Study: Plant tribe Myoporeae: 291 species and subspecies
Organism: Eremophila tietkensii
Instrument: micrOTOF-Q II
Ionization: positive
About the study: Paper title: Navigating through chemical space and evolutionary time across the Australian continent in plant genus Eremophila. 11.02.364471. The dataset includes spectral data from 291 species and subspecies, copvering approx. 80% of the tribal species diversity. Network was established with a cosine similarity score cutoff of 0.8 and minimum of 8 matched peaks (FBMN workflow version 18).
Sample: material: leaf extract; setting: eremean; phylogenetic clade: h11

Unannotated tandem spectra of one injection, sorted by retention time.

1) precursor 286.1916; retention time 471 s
[83.048, 0.66]
[95.086, 0.23]
[107.086, 0.27]
[149.093, 0.26]
[167.108, 0.36]
[177.128, 0.21]
[205.124, 0.39]
[205.163, 0.31]
[233.157, 0.20]
[251.164, 1.00]

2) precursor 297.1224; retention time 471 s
[81.070, 0.09]
[83.049, 1.00]
[105.035, 0.38]
[105.068, 0.09]
[123.045, 0.09]
[149.057, 0.10]
[159.043, 0.09]
[163.037, 0.09]
[177.056, 0.16]
[181.046, 0.09]

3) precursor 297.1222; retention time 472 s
[79.054, 0.13]
[81.071, 0.12]
[83.049, 1.00]
[84.052, 0.10]
[105.033, 0.52]
[121.066, 0.10]
[121.100, 0.13]
[159.048, 0.11]
[163.039, 0.10]
[177.051, 0.20]

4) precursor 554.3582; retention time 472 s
[83.050, 0.03]
[179.072, 0.07]
[251.163, 0.72]
[252.167, 0.12]
[269.125, 0.04]
[269.175, 0.09]
[286.200, 1.00]
[287.205, 0.15]
[288.214, 0.03]
[311.149, 0.03]

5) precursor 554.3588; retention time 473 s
[177.052, 0.04]
[179.097, 0.02]
[251.164, 0.57]
[251.272, 0.03]
[252.171, 0.09]
[269.176, 0.10]
[270.179, 0.03]
[286.202, 1.00]
[287.205, 0.24]
[287.257, 0.05]

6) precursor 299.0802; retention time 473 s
[83.049, 1.00]
[91.054, 0.15]
[93.068, 0.13]
[97.064, 0.11]
[105.033, 0.98]
[105.069, 0.10]
[106.037, 0.12]
[131.049, 0.12]
[159.044, 0.19]
[177.053, 0.39]

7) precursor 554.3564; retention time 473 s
[149.092, 0.03]
[177.055, 0.03]
[179.067, 0.04]
[251.165, 0.65]
[252.169, 0.10]
[269.172, 0.09]
[286.201, 1.00]
[287.207, 0.22]
[288.202, 0.03]
[363.424, 0.03]

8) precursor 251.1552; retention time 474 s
[69.069, 0.27]
[79.054, 0.33]
[81.069, 0.30]
[83.049, 1.00]
[93.071, 0.34]
[107.086, 0.53]
[121.102, 0.33]
[131.084, 0.27]
[139.111, 0.31]
[149.096, 0.28]

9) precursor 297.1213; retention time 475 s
[79.055, 0.08]
[83.049, 1.00]
[85.064, 0.09]
[93.070, 0.13]
[105.034, 0.20]
[109.101, 0.08]
[121.063, 0.09]
[125.060, 0.12]
[163.036, 0.12]
[177.060, 0.08]

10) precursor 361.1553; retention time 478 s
[93.072, 0.22]
[107.049, 0.10]
[121.065, 0.45]
[121.101, 0.39]
[149.061, 1.00]
[150.063, 0.16]
[167.106, 0.23]
[177.055, 0.63]
[195.061, 0.08]
[196.090, 0.08]

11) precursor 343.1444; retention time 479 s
[79.052, 0.23]
[93.070, 0.73]
[103.053, 0.19]
[107.085, 0.19]
[121.100, 0.65]
[149.059, 0.20]
[159.042, 0.22]
[175.040, 1.00]
[177.054, 0.85]
[279.140, 0.17]

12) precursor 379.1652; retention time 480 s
[81.070, 0.10]
[93.069, 0.08]
[121.068, 0.18]
[121.100, 0.14]
[149.059, 1.00]
[167.106, 0.12]
[177.056, 0.39]
[195.065, 0.09]
[201.091, 0.14]
[273.116, 0.09]

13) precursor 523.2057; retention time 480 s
[93.070, 0.10]
[121.101, 0.19]
[149.060, 0.39]
[149.090, 0.14]
[167.072, 0.11]
[167.105, 0.27]
[177.055, 1.00]
[178.060, 0.11]
[195.065, 0.45]
[343.148, 0.11]

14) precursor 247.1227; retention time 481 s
[77.038, 0.07]
[83.049, 1.00]
[91.055, 0.21]
[93.069, 0.33]
[107.047, 0.07]
[119.053, 0.10]
[121.064, 0.64]
[122.069, 0.08]
[131.049, 0.10]
[149.059, 0.24]

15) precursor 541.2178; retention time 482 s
[93.071, 0.07]
[121.101, 0.20]
[149.061, 0.34]
[149.093, 0.17]
[167.071, 0.16]
[167.104, 0.35]
[177.055, 1.00]
[178.057, 0.15]
[195.065, 0.47]
[343.152, 0.17]

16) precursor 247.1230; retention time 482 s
[77.039, 0.07]
[79.053, 0.07]
[83.049, 1.00]
[84.050, 0.07]
[91.056, 0.20]
[93.070, 0.24]
[107.049, 0.08]
[121.065, 0.51]
[131.052, 0.07]
[149.060, 0.31]

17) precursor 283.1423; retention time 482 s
[79.054, 0.06]
[83.049, 1.00]
[84.052, 0.07]
[93.069, 0.12]
[95.013, 0.10]
[111.009, 0.07]
[121.065, 0.23]
[125.059, 0.05]
[149.063, 0.20]
[163.077, 0.10]

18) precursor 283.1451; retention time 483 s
[83.049, 1.00]
[84.053, 0.06]
[91.055, 0.05]
[93.070, 0.11]
[95.015, 0.11]
[107.086, 0.03]
[111.009, 0.04]
[121.065, 0.20]
[125.060, 0.04]
[149.059, 0.25]

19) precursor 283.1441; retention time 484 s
[83.049, 1.00]
[84.053, 0.07]
[91.054, 0.07]
[93.069, 0.10]
[95.012, 0.08]
[111.006, 0.04]
[119.084, 0.04]
[121.065, 0.25]
[149.060, 0.20]
[163.081, 0.04]

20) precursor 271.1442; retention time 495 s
[79.055, 0.26]
[81.069, 0.43]
[83.049, 1.00]
[95.088, 0.27]
[99.007, 0.45]
[105.070, 0.29]
[107.085, 0.25]
[125.060, 0.38]
[133.064, 0.31]
[151.075, 0.55]

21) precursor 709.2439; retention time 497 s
[137.058, 0.23]
[161.051, 0.05]
[175.041, 0.05]
[175.084, 0.08]
[207.065, 1.00]
[208.065, 0.14]
[311.128, 0.24]
[323.131, 0.05]
[351.105, 0.17]
[369.116, 0.09]

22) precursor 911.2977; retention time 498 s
[175.040, 1.00]
[177.054, 0.66]
[357.133, 0.30]
[375.143, 0.41]
[376.138, 0.15]
[551.187, 0.66]
[552.194, 0.24]
[569.198, 0.78]
[570.209, 0.20]
[587.205, 0.21]

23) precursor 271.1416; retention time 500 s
[81.070, 0.45]
[83.049, 1.00]
[93.070, 0.31]
[95.086, 0.40]
[99.009, 0.33]
[105.069, 0.33]
[125.059, 0.56]
[133.064, 0.34]
[137.062, 0.31]
[151.078, 0.34]

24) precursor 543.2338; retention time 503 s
[123.117, 0.11]
[149.058, 0.19]
[169.123, 0.45]
[177.054, 1.00]
[178.059, 0.09]
[195.064, 0.20]
[327.159, 0.12]
[345.170, 0.56]
[346.173, 0.12]
[363.183, 0.10]

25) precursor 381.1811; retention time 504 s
[81.071, 0.13]
[121.063, 0.15]
[123.117, 0.28]
[149.060, 0.75]
[151.110, 0.13]
[159.040, 0.17]
[169.122, 0.33]
[177.052, 1.00]
[178.057, 0.10]
[345.175, 0.10]

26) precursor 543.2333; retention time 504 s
[123.118, 0.09]
[149.059, 0.18]
[169.122, 0.52]
[177.055, 1.00]
[178.058, 0.08]
[195.066, 0.19]
[327.161, 0.12]
[345.170, 0.58]
[346.175, 0.12]
[363.178, 0.11]

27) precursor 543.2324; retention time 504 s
[123.118, 0.12]
[149.060, 0.16]
[169.122, 0.56]
[177.054, 1.00]
[178.059, 0.11]
[195.065, 0.17]
[327.162, 0.13]
[345.168, 0.62]
[346.170, 0.13]
[363.180, 0.09]

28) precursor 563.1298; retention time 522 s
[81.074, 0.05]
[177.060, 0.05]
[251.165, 0.04]
[264.157, 0.05]
[282.076, 0.05]
[307.148, 0.05]
[309.695, 0.06]
[315.088, 1.00]
[316.090, 0.23]

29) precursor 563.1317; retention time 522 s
[177.051, 0.03]
[315.086, 1.00]
[316.091, 0.21]

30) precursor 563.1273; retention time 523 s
[127.041, 0.03]
[315.086, 1.00]
[316.093, 0.20]
[317.088, 0.04]

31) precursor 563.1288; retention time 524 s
[315.087, 1.00]
[316.088, 0.20]

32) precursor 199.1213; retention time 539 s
[77.037, 0.26]
[79.054, 1.00]
[81.070, 0.73]
[83.050, 0.70]
[93.070, 0.60]
[95.086, 0.28]
[97.065, 0.44]
[107.086, 0.58]
[125.059, 0.35]
[135.117, 0.32]

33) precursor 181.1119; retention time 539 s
[77.038, 0.29]
[79.053, 1.00]
[81.070, 0.47]
[83.047, 0.15]
[91.055, 0.40]
[93.072, 0.28]
[95.086, 0.21]
[97.065, 0.20]
[105.070, 0.14]
[107.086, 0.28]

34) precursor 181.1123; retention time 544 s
[67.053, 0.18]
[77.039, 0.29]
[79.054, 1.00]
[81.070, 0.71]
[83.049, 0.17]
[91.055, 0.26]
[93.070, 0.48]
[95.085, 0.19]
[107.086, 0.45]
[135.116, 0.17]

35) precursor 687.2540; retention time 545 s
[147.044, 1.00]
[149.097, 0.60]
[150.100, 0.15]
[167.107, 0.67]
[177.056, 0.53]
[195.060, 0.13]
[311.149, 0.69]
[312.148, 0.20]
[329.158, 0.32]
[341.104, 0.13]

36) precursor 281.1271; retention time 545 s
[83.049, 1.00]
[84.054, 0.06]
[95.086, 0.06]
[105.070, 0.40]
[133.068, 0.16]
[135.077, 0.06]
[161.059, 0.34]
[162.062, 0.08]
[163.074, 0.14]
[175.070, 0.06]

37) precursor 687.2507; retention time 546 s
[147.043, 0.75]
[149.099, 1.00]
[150.097, 0.18]
[167.109, 0.64]
[177.052, 0.45]
[195.063, 0.13]
[293.139, 0.14]
[311.149, 0.72]
[312.152, 0.18]
[329.164, 0.29]

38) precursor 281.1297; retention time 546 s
[83.049, 1.00]
[105.070, 0.53]
[106.071, 0.08]
[107.088, 0.06]
[117.072, 0.08]
[133.064, 0.31]
[157.090, 0.07]
[161.058, 0.44]
[163.074, 0.10]
[189.131, 0.08]

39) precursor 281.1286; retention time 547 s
[83.049, 1.00]
[93.069, 0.09]
[105.070, 0.40]
[106.075, 0.06]
[107.083, 0.05]
[133.065, 0.20]
[161.061, 0.29]
[163.080, 0.07]
[171.114, 0.05]
[217.118, 0.05]

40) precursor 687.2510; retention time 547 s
[147.043, 0.51]
[149.097, 1.00]
[165.051, 0.12]
[167.105, 0.68]
[177.054, 0.43]
[195.068, 0.18]
[293.138, 0.22]
[311.149, 0.61]
[312.155, 0.09]
[329.163, 0.29]

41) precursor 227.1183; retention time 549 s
[79.053, 0.44]
[81.069, 0.62]
[83.050, 1.00]
[93.071, 0.40]
[95.086, 0.13]
[97.065, 0.22]
[107.048, 0.10]
[107.086, 0.28]
[125.060, 0.32]
[135.117, 0.18]

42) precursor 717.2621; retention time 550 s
[177.053, 1.00]
[178.060, 0.12]
[195.060, 0.05]
[196.069, 0.04]
[205.162, 0.03]
[339.109, 0.23]
[340.110, 0.05]
[340.164, 0.03]
[343.145, 0.03]
[650.563, 0.03]

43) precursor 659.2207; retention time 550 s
[149.095, 0.12]
[331.080, 1.00]
[332.080, 0.25]
[641.215, 0.23]
[642.192, 0.06]
[642.253, 0.05]

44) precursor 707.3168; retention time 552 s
[149.095, 1.00]
[167.108, 0.68]
[168.108, 0.11]
[177.055, 0.59]
[195.061, 0.33]
[293.139, 0.13]
[311.151, 0.97]
[312.154, 0.13]
[329.161, 0.51]
[343.150, 0.16]

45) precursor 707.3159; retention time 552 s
[149.096, 0.95]
[167.106, 0.77]
[177.055, 0.67]
[195.065, 0.32]
[293.137, 0.22]
[311.150, 1.00]
[312.152, 0.25]
[329.158, 0.61]
[330.166, 0.14]
[343.151, 0.26]

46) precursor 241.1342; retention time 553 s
[79.053, 0.18]
[81.073, 0.39]
[91.054, 0.35]
[95.086, 0.29]
[117.068, 0.35]
[133.101, 0.25]
[135.116, 0.36]
[159.117, 1.00]
[177.128, 0.38]
[205.119, 0.23]

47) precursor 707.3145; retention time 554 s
[149.097, 0.86]
[150.100, 0.12]
[167.107, 0.65]
[177.055, 0.52]
[195.066, 0.17]
[293.140, 0.12]
[311.151, 1.00]
[312.154, 0.19]
[329.158, 0.45]
[343.151, 0.17]

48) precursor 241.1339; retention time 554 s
[81.070, 0.33]
[91.054, 0.39]
[93.071, 0.21]
[95.086, 0.32]
[107.049, 0.27]
[117.070, 0.49]
[133.101, 0.28]
[135.117, 0.44]
[159.118, 1.00]
[177.129, 0.39]

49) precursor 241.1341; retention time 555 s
[67.053, 0.16]
[81.070, 0.31]
[91.053, 0.37]
[93.070, 0.21]
[95.087, 0.31]
[117.070, 0.26]
[133.099, 0.31]
[135.118, 0.26]
[159.116, 1.00]
[177.126, 0.45]

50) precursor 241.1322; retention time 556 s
[81.070, 0.41]
[91.055, 0.29]
[95.085, 0.45]
[113.059, 0.25]
[117.069, 0.41]
[133.101, 0.35]
[135.116, 0.36]
[149.135, 0.31]
[159.117, 1.00]
[177.126, 0.60]

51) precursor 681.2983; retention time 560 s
[97.030, 0.14]
[135.118, 0.12]
[167.036, 0.61]
[168.041, 0.12]
[177.055, 0.77]
[193.161, 0.15]
[211.170, 0.60]
[291.088, 1.00]
[292.094, 0.11]
[309.098, 0.31]

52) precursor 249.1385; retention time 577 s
[81.069, 0.25]
[83.048, 0.33]
[93.072, 0.18]
[95.013, 1.00]
[95.086, 0.23]
[107.084, 0.30]
[147.079, 0.45]
[163.149, 0.15]
[187.145, 0.16]
[205.162, 0.17]

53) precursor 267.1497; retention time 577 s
[81.073, 0.17]
[91.054, 0.18]
[95.012, 0.49]
[95.085, 0.20]
[107.085, 0.22]
[119.087, 0.21]
[125.058, 0.18]
[133.101, 0.26]
[147.081, 1.00]
[148.082, 0.27]

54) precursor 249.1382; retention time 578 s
[79.055, 0.06]
[83.051, 0.32]
[91.057, 0.08]
[93.069, 0.09]
[95.013, 1.00]
[107.089, 0.10]
[119.086, 0.17]
[121.101, 0.11]
[129.071, 0.16]
[147.080, 0.58]

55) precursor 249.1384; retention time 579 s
[81.069, 0.06]
[83.049, 0.24]
[91.054, 0.08]
[93.070, 0.08]
[95.013, 1.00]
[96.016, 0.07]
[119.086, 0.13]
[121.103, 0.08]
[129.068, 0.11]
[147.081, 0.46]

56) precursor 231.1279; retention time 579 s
[83.045, 0.10]
[91.054, 0.18]
[93.071, 0.09]
[95.014, 0.75]
[119.085, 0.36]
[121.101, 0.15]
[129.071, 0.26]
[145.099, 0.08]
[147.080, 1.00]
[148.083, 0.20]

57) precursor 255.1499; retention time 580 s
[81.068, 0.37]
[83.050, 1.00]
[93.069, 0.22]
[95.086, 0.39]
[101.023, 0.55]
[107.087, 0.40]
[109.100, 0.16]
[121.100, 0.17]
[125.096, 0.19]
[153.091, 0.39]

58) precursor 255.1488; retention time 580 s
[73.028, 0.14]
[81.070, 0.33]
[83.048, 1.00]
[93.072, 0.15]
[95.086, 0.24]
[101.024, 0.28]
[107.087, 0.28]
[137.132, 0.12]
[153.091, 0.24]
[159.118, 0.10]

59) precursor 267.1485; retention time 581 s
[79.054, 0.07]
[81.070, 0.07]
[83.050, 0.05]
[95.013, 0.34]
[119.084, 0.13]
[125.060, 0.13]
[129.070, 0.09]
[147.080, 1.00]
[148.085, 0.12]
[193.087, 0.07]

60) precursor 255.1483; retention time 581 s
[73.030, 0.15]
[81.070, 0.44]
[83.049, 1.00]
[93.072, 0.18]
[95.086, 0.20]
[101.024, 0.50]
[107.086, 0.44]
[125.095, 0.19]
[153.091, 0.44]
[173.132, 0.15]

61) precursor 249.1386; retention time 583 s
[81.070, 0.07]
[83.049, 0.31]
[91.055, 0.07]
[93.068, 0.08]
[95.013, 1.00]
[119.085, 0.13]
[121.099, 0.09]
[129.070, 0.10]
[147.081, 0.44]
[175.076, 0.07]

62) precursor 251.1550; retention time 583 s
[79.053, 0.13]
[81.073, 0.15]
[83.049, 0.30]
[93.070, 0.15]
[95.013, 1.00]
[96.017, 0.12]
[119.085, 0.15]
[121.100, 0.12]
[147.081, 0.44]
[148.086, 0.11]

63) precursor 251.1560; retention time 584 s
[79.054, 0.09]
[81.070, 0.12]
[83.048, 0.38]
[91.054, 0.11]
[93.071, 0.19]
[95.013, 1.00]
[97.067, 0.13]
[119.086, 0.20]
[121.100, 0.14]
[147.081, 0.39]

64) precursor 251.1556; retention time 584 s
[79.054, 0.20]
[83.049, 0.42]
[91.053, 0.19]
[93.069, 0.26]
[95.013, 1.00]
[95.085, 0.13]
[96.017, 0.17]
[97.066, 0.17]
[119.084, 0.25]
[147.080, 0.53]

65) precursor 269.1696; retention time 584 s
[81.070, 0.17]
[83.049, 0.15]
[91.055, 0.15]
[95.014, 0.46]
[97.067, 0.20]
[107.084, 0.25]
[119.085, 0.21]
[120.087, 0.17]
[147.081, 1.00]
[148.084, 0.25]

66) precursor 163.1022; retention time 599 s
[69.037, 0.05]
[77.040, 0.11]
[79.053, 0.12]
[89.036, 0.08]
[91.057, 0.11]
[107.050, 1.00]
[108.050, 0.12]

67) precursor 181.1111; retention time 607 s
[68.999, 0.07]
[77.037, 0.11]
[79.053, 0.22]
[81.071, 0.13]
[91.056, 0.10]
[93.071, 0.15]
[107.085, 0.09]
[125.060, 1.00]
[135.116, 0.07]
[145.099, 0.08]

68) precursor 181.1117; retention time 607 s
[68.995, 0.05]
[77.037, 0.09]
[79.055, 0.07]
[91.055, 0.10]
[93.073, 0.10]
[107.086, 0.14]
[119.082, 0.06]
[121.103, 0.08]
[125.059, 1.00]
[126.062, 0.05]

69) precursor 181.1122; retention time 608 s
[77.039, 0.10]
[79.054, 0.09]
[91.054, 0.10]
[93.070, 0.17]
[105.069, 0.09]
[107.085, 0.17]
[121.099, 0.06]
[125.061, 1.00]
[126.062, 0.06]
[135.114, 0.06]

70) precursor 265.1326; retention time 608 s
[79.055, 0.04]
[83.049, 1.00]
[84.051, 0.07]
[91.053, 0.03]
[107.087, 0.05]
[117.069, 0.06]
[119.090, 0.06]
[135.081, 0.12]
[163.077, 0.13]

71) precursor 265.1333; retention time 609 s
[83.049, 1.00]
[84.053, 0.07]
[91.054, 0.03]
[107.084, 0.03]
[117.069, 0.07]
[119.086, 0.08]
[135.082, 0.15]
[145.063, 0.03]
[163.077, 0.13]
[164.082, 0.02]

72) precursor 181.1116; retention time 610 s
[68.996, 0.06]
[77.040, 0.07]
[79.055, 0.08]
[91.054, 0.07]
[93.070, 0.16]
[105.072, 0.10]
[107.086, 0.16]
[121.102, 0.08]
[125.060, 1.00]
[135.116, 0.06]

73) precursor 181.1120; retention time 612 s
[77.039, 0.11]
[79.054, 0.13]
[91.054, 0.14]
[93.070, 0.23]
[105.069, 0.07]
[107.086, 0.16]
[121.101, 0.13]
[125.060, 1.00]
[135.117, 0.09]
[145.103, 0.07]

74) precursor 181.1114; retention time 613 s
[79.054, 0.19]
[81.071, 0.10]
[91.055, 0.24]
[93.070, 0.31]
[105.070, 0.17]
[107.085, 0.34]
[121.101, 0.16]
[125.060, 1.00]
[135.116, 0.10]
[163.112, 0.10]

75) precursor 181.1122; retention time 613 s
[77.037, 0.09]
[79.056, 0.16]
[91.054, 0.18]
[93.071, 0.36]
[105.069, 0.14]
[107.086, 0.38]
[119.085, 0.10]
[121.102, 0.24]
[125.060, 1.00]
[135.117, 0.21]

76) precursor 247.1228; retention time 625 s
[81.068, 0.10]
[83.049, 1.00]
[84.052, 0.12]
[91.054, 0.20]
[93.070, 0.12]
[95.014, 0.20]
[95.089, 0.13]
[109.100, 0.10]
[119.086, 0.13]
[145.063, 0.11]

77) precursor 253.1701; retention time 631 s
[81.069, 0.35]
[83.049, 0.34]
[95.086, 1.00]
[99.009, 0.70]
[105.070, 0.27]
[107.084, 0.33]
[121.102, 0.19]
[135.121, 0.18]
[189.161, 0.24]
[207.176, 0.22]

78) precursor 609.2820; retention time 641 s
[149.058, 0.12]
[177.054, 0.75]
[178.062, 0.10]
[179.106, 0.23]
[189.161, 0.13]
[195.066, 0.42]
[217.156, 0.35]
[235.169, 1.00]
[236.174, 0.23]
[411.212, 0.15]

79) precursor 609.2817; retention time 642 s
[149.060, 0.18]
[167.071, 0.10]
[177.054, 0.80]
[178.057, 0.14]
[179.108, 0.20]
[189.162, 0.15]
[195.066, 0.50]
[217.158, 0.28]
[235.170, 1.00]
[236.175, 0.20]

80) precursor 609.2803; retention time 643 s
[149.060, 0.21]
[167.068, 0.12]
[177.054, 0.72]
[179.107, 0.18]
[189.163, 0.17]
[195.065, 0.44]
[217.160, 0.25]
[235.169, 1.00]
[236.173, 0.18]
[411.221, 0.09]

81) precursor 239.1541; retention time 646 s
[79.054, 0.41]
[81.070, 1.00]
[91.055, 0.45]
[93.070, 0.54]
[95.085, 0.76]
[105.069, 0.59]
[107.086, 0.49]
[119.086, 0.99]
[133.103, 0.62]
[175.148, 0.51]

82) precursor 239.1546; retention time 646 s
[67.054, 0.51]
[81.070, 0.89]
[91.056, 0.50]
[93.071, 0.54]
[95.086, 0.94]
[105.070, 0.55]
[107.086, 0.59]
[119.087, 1.00]
[133.102, 0.88]
[175.149, 0.53]

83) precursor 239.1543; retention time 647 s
[67.055, 0.42]
[79.055, 0.42]
[81.070, 0.92]
[91.054, 0.48]
[95.086, 1.00]
[105.070, 0.59]
[107.086, 0.61]
[119.086, 0.94]
[133.101, 0.92]
[175.148, 0.50]

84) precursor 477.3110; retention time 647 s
[95.085, 0.07]
[161.134, 0.05]
[175.149, 0.26]
[185.134, 0.09]
[193.160, 0.13]
[203.143, 1.00]
[204.147, 0.16]
[221.154, 0.97]
[222.158, 0.16]
[239.165, 0.11]

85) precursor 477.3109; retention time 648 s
[95.086, 0.06]
[161.133, 0.07]
[175.148, 0.30]
[185.132, 0.10]
[193.159, 0.15]
[203.143, 0.97]
[204.148, 0.12]
[221.154, 1.00]
[222.157, 0.16]
[239.166, 0.11]

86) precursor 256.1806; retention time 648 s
[81.070, 0.34]
[95.086, 0.64]
[105.070, 0.31]
[119.087, 0.51]
[133.102, 0.42]
[147.117, 0.28]
[161.133, 0.37]
[175.148, 0.90]
[185.131, 0.33]
[203.142, 1.00]

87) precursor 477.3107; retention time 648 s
[95.086, 0.06]
[161.133, 0.06]
[175.148, 0.28]
[185.132, 0.10]
[193.158, 0.13]
[203.143, 0.88]
[204.146, 0.14]
[221.153, 1.00]
[222.157, 0.14]
[239.163, 0.12]

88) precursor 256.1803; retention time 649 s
[95.085, 0.64]
[105.069, 0.28]
[107.086, 0.26]
[119.086, 0.47]
[133.102, 0.45]
[147.116, 0.30]
[161.131, 0.37]
[175.147, 0.75]
[185.132, 0.29]
[203.144, 1.00]

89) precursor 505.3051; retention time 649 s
[175.148, 0.20]
[185.132, 0.07]
[193.158, 0.13]
[203.143, 0.67]
[204.146, 0.10]
[221.154, 1.00]
[222.155, 0.18]
[239.165, 0.20]
[249.149, 0.64]
[250.152, 0.15]

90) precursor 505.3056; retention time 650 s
[175.148, 0.24]
[185.131, 0.08]
[193.162, 0.09]
[203.143, 0.60]
[204.147, 0.08]
[221.153, 1.00]
[222.157, 0.15]
[239.165, 0.17]
[249.148, 0.61]
[250.153, 0.07]

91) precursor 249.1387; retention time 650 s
[79.054, 0.59]
[81.070, 0.84]
[91.055, 0.69]
[93.071, 0.64]
[95.086, 0.96]
[105.070, 0.93]
[107.085, 0.41]
[119.085, 1.00]
[121.101, 0.43]
[133.102, 0.76]

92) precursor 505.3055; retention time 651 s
[175.148, 0.20]
[185.132, 0.06]
[193.158, 0.09]
[203.143, 0.56]
[204.147, 0.08]
[221.154, 1.00]
[222.158, 0.15]
[239.164, 0.16]
[249.148, 0.52]
[250.153, 0.10]

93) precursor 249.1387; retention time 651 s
[67.054, 0.42]
[79.054, 0.49]
[81.070, 0.64]
[91.054, 0.70]
[93.071, 0.46]
[95.086, 1.00]
[105.070, 0.71]
[107.085, 0.44]
[119.086, 0.99]
[133.101, 0.93]

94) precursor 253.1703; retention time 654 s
[79.054, 0.34]
[81.071, 0.88]
[95.085, 1.00]
[107.086, 0.43]
[109.102, 0.50]
[119.085, 0.48]
[133.101, 0.63]
[135.116, 0.40]
[147.115, 0.41]
[189.164, 0.54]

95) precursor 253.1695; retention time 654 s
[81.070, 1.00]
[93.070, 0.31]
[95.085, 0.70]
[107.085, 0.30]
[109.101, 0.58]
[119.086, 0.30]
[133.102, 0.55]
[135.116, 0.43]
[147.118, 0.44]
[189.165, 0.46]

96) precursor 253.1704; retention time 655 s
[79.055, 0.24]
[81.070, 1.00]
[95.086, 0.92]
[107.085, 0.40]
[109.102, 0.54]
[119.088, 0.47]
[133.103, 0.53]
[135.119, 0.31]
[147.117, 0.32]
[189.164, 0.48]

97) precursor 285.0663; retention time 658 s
[81.068, 0.22]
[95.085, 0.17]
[121.095, 0.12]
[144.100, 0.09]
[147.112, 0.10]
[187.155, 0.10]
[205.189, 0.10]
[253.047, 0.10]
[270.049, 1.00]
[271.054, 0.20]

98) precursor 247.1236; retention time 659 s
[83.049, 1.00]
[84.054, 0.05]
[91.058, 0.05]
[93.071, 0.06]
[95.014, 0.20]
[95.094, 0.17]
[105.067, 0.08]
[105.089, 0.06]
[107.085, 0.07]
[119.083, 0.07]

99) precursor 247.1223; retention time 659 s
[81.070, 0.06]
[83.049, 1.00]
[91.054, 0.06]
[93.070, 0.07]
[95.013, 0.31]
[95.086, 0.06]
[105.068, 0.13]
[119.084, 0.13]
[133.100, 0.06]
[157.104, 0.06]

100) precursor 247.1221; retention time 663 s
[83.049, 1.00]
[91.055, 0.08]
[95.012, 0.34]
[107.084, 0.08]
[117.067, 0.11]
[119.084, 0.11]
[133.096, 0.06]
[135.082, 0.15]
[145.064, 0.13]
[163.075, 0.14]

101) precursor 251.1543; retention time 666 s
[81.069, 0.13]
[83.048, 0.11]
[93.070, 0.18]
[95.085, 1.00]
[96.087, 0.15]
[97.063, 0.09]
[105.067, 0.08]
[107.087, 0.09]
[109.065, 0.10]
[131.085, 0.10]

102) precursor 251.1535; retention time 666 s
[67.056, 0.10]
[79.053, 0.08]
[93.069, 0.09]
[95.086, 1.00]
[107.083, 0.12]
[119.083, 0.10]
[121.100, 0.20]
[131.087, 0.08]
[145.100, 0.08]
[205.156, 0.13]

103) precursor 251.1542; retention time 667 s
[67.055, 0.13]
[81.071, 0.10]
[93.072, 0.12]
[95.086, 1.00]
[107.084, 0.14]
[121.101, 0.18]
[149.097, 0.15]
[187.148, 0.10]
[195.108, 0.09]
[205.157, 0.22]

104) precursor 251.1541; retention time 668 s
[81.068, 0.16]
[91.053, 0.13]
[93.070, 0.23]
[95.086, 1.00]
[107.085, 0.21]
[109.099, 0.12]
[121.102, 0.48]
[131.087, 0.14]
[177.159, 0.14]
[205.160, 0.45]

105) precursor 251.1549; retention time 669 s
[93.069, 0.33]
[95.086, 0.95]
[107.086, 0.34]
[119.086, 0.22]
[121.100, 0.81]
[135.116, 0.25]
[147.117, 0.17]
[177.158, 0.31]
[205.159, 1.00]
[206.159, 0.18]

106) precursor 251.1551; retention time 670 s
[69.068, 0.17]
[93.071, 0.24]
[95.086, 1.00]
[107.087, 0.26]
[121.101, 0.73]
[133.099, 0.16]
[135.118, 0.24]
[177.165, 0.23]
[205.156, 0.98]
[206.166, 0.17]

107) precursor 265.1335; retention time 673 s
[79.057, 0.04]
[83.049, 1.00]
[91.053, 0.05]
[93.071, 0.05]
[117.070, 0.11]
[119.084, 0.06]
[135.078, 0.12]
[163.074, 0.15]
[167.064, 0.05]
[191.067, 0.05]

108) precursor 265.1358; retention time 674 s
[83.050, 1.00]
[84.052, 0.06]
[95.013, 0.04]
[117.069, 0.04]
[119.088, 0.06]
[135.080, 0.15]
[145.059, 0.05]
[145.098, 0.04]
[147.114, 0.05]
[163.074, 0.22]

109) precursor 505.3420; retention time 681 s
[95.087, 0.13]
[109.102, 0.17]
[133.101, 0.22]
[179.107, 0.62]
[189.164, 0.30]
[190.169, 0.10]
[193.122, 0.16]
[217.158, 0.24]
[235.169, 1.00]
[236.171, 0.21]

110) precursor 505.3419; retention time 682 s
[95.085, 0.11]
[109.102, 0.12]
[133.101, 0.23]
[147.117, 0.08]
[179.107, 0.63]
[189.164, 0.34]
[193.121, 0.16]
[217.158, 0.20]
[235.169, 1.00]
[236.173, 0.18]

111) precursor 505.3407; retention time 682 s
[95.087, 0.10]
[109.102, 0.14]
[133.101, 0.20]
[161.095, 0.07]
[179.107, 0.49]
[189.163, 0.33]
[193.121, 0.13]
[217.159, 0.17]
[235.169, 1.00]
[236.172, 0.14]

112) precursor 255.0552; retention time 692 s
[81.069, 0.64]
[83.054, 0.26]
[83.084, 0.25]
[95.085, 0.62]
[109.102, 0.81]
[123.116, 1.00]
[133.101, 0.92]
[147.116, 0.39]
[153.015, 0.31]
[189.161, 0.43]

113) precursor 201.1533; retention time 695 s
[91.057, 0.21]
[95.089, 0.11]
[105.070, 0.44]
[117.071, 0.28]
[119.086, 0.24]
[130.077, 0.11]
[131.086, 0.40]
[143.084, 0.30]
[145.100, 1.00]
[159.114, 0.34]

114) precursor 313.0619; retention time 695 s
[147.046, 0.09]
[167.034, 0.67]
[168.038, 0.11]
[239.067, 0.10]
[267.065, 0.33]
[268.068, 0.12]
[282.041, 0.11]
[285.078, 0.15]
[295.063, 1.00]
[296.065, 0.27]

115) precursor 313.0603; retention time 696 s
[83.048, 0.09]
[147.045, 0.15]
[159.047, 0.08]
[167.033, 0.67]
[239.074, 0.08]
[267.064, 0.56]
[282.053, 0.09]
[285.082, 0.14]
[295.057, 1.00]
[296.061, 0.25]

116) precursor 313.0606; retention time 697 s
[129.090, 0.07]
[147.042, 0.08]
[167.032, 0.53]
[254.060, 0.16]
[267.070, 0.36]
[282.051, 0.26]
[285.083, 0.08]
[295.059, 1.00]
[296.062, 0.14]
[300.060, 0.15]

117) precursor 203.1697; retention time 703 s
[81.071, 0.28]
[93.068, 0.20]
[95.086, 0.32]
[105.070, 1.00]
[107.086, 0.26]
[109.101, 0.26]
[119.086, 0.59]
[133.100, 0.64]
[145.100, 0.19]
[147.112, 0.30]

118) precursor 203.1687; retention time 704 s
[81.070, 0.15]
[95.087, 0.20]
[105.069, 1.00]
[106.074, 0.12]
[107.084, 0.14]
[109.102, 0.12]
[119.084, 0.55]
[133.102, 0.56]
[145.101, 0.13]
[147.117, 0.27]
